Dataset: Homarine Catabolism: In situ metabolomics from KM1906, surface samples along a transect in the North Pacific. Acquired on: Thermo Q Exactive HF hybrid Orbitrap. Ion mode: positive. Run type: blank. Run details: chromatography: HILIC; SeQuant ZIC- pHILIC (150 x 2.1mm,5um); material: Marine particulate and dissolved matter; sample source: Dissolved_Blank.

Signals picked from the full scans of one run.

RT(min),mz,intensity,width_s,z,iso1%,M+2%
8.75,142.080,1.6e4,13,-,-,-
8.76,125.131,6.2e4,16,-,-,-
8.76,205.061,2.4e4,33,-,-,-
8.76,178.087,1.6e4,23,-,-,-
8.78,97.051,1.8e4,13,-,-,-
8.78,89.060,1.7e4,33,-,-,-
8.78,146.060,1.7e4,14,-,-,-
8.78,123.067,1.6e4,13,-,-,-
8.80,211.097,1.7e4,10,-,-,-
8.81,170.101,3.7e4,16,-,-,-
8.81,155.045,3.2e4,15,-,-,-
8.83,200.071,1.1e5,18,-,-,-
8.83,88.022,1.6e4,64,-,-,-
8.84,179.045,4.4e4,23,-,-,-
8.84,106.053,2.1e4,14,-,-,-
8.84,244.264,1.9e4,17,-,-,-
8.86,316.189,3.1e4,39,-,-,-
8.86,222.113,1.8e4,5,-,-,-
8.86,170.154,1.7e4,8,-,-,-
8.87,147.081,2.1e4,10,-,-,-
8.87,158.081,1.8e4,40,-,-,-
8.87,140.144,1.8e4,41,-,-,-
8.89,116.053,2.2e4,18,-,-,-
8.89,128.107,1.9e4,81,-,-,-
8.89,230.065,1.8e4,16,-,-,-
8.89,201.074,1.8e4,18,-,-,-
8.89,166.061,1.8e4,19,-,-,-
8.89,142.086,1.7e4,30,-,-,-
8.91,126.066,2.1e4,26,-,-,-
8.91,149.117,1.7e4,15,-,-,-
8.91,129.103,1.6e4,21,-,-,-
8.92,141.074,1.2e5,5,-,-,-
8.92,156.991,3.7e4,34,-,-,-
8.92,174.055,2.5e4,35,-,-,-
8.92,124.100,2.4e4,26,-,-,-
8.92,360.181,2.3e4,189,-,-,-
8.92,319.055,2.1e4,31,-,-,-
8.92,235.042,1.8e4,14,-,-,-
8.92,324.217,1.6e4,16,-,-,-
8.94,140.021,1.6e4,8,-,-,-
8.94,208.133,1.6e4,22,-,-,-
8.95,60.058,3.6e4,34,-,-,-
8.95,78.956,2.7e4,38,-,-,-
8.97,362.024,1.7e4,19,-,-,-
8.97,101.080,1.6e4,11,-,-,-
8.97,174.113,1.6e4,12,-,-,-
8.99,235.081,5.9e4,130,-,-,-
8.99,178.123,3.1e4,21,-,-,-
8.99,164.982,1.7e4,8,-,-,-
8.99,291.069,1.7e4,28,-,-,-
9.00,213.060,4.7e4,18,-,-,-
9.00,256.059,3.8e4,25,-,-,-
9.00,162.929,3.3e4,32,-,-,-
9.00,200.968,2.7e4,173,-,-,-
9.02,356.881,6.4e4,36,-,-,-
9.02,168.946,5.6e4,33,-,-,-
9.02,402.885,1.8e4,27,-,-,-
9.02,422.870,1.6e4,14,-,-,-
9.03,202.922,3.4e4,24,-,-,-
9.03,122.072,2.0e4,41,-,-,-
9.03,275.928,2.0e4,25,-,-,-
9.03,430.025,1.9e4,17,-,-,-
9.03,277.098,1.9e4,15,-,-,-
9.03,304.249,1.7e4,21,-,-,-
9.03,157.029,1.6e4,8,-,-,-
9.05,202.180,1.8e4,81,-,-,-
9.05,395.920,1.7e4,41,-,-,-
9.06,300.885,5.3e4,30,-,-,-
9.06,203.956,2.3e4,30,-,-,-
9.08,118.050,6.6e4,13,-,-,-
9.08,183.965,5.4e4,15,-,-,-
9.08,310.071,2.1e4,23,-,-,-
9.08,106.075,1.8e4,69,-,-,-
9.08,212.165,1.6e4,18,-,-,-
9.09,162.014,1.9e4,16,-,-,-
9.09,209.013,1.7e4,45,-,-,-
9.11,166.975,2.9e4,32,-,-,-
9.11,416.848,2.7e4,18,-,-,-
9.11,122.007,2.1e4,36,-,-,-
9.12,100.040,1.2e5,15,-,-,-
9.12,138.974,8.9e4,15,-,-,-
9.12,144.928,7.8e4,33,-,-,-
9.12,268.061,5.3e4,18,-,-,-
9.12,240.919,4.4e4,35,-,-,-
9.12,378.863,3.0e4,27,-,-,-
9.12,135.044,2.4e4,18,-,-,-
9.12,124.112,1.9e4,18,-,-,-
9.12,280.900,1.7e4,32,-,-,-
9.12,126.066,1.7e4,5,-,-,-
9.12,357.880,1.6e4,29,-,-,-
9.12,72.045,1.6e4,44,-,-,-
9.14,234.918,5.2e4,29,-,-,-
9.14,322.911,3.4e4,23,-,-,-
9.14,188.027,2.9e4,26,-,-,-
9.14,202.023,2.6e4,15,-,-,-
9.14,416.374,1.6e4,10,-,-,-
9.14,366.374,1.6e4,6,-,-,-
9.16,137.984,4.8e4,36,-,-,-
9.16,96.958,2.7e4,16,-,-,-
9.16,338.870,2.6e4,35,-,-,-
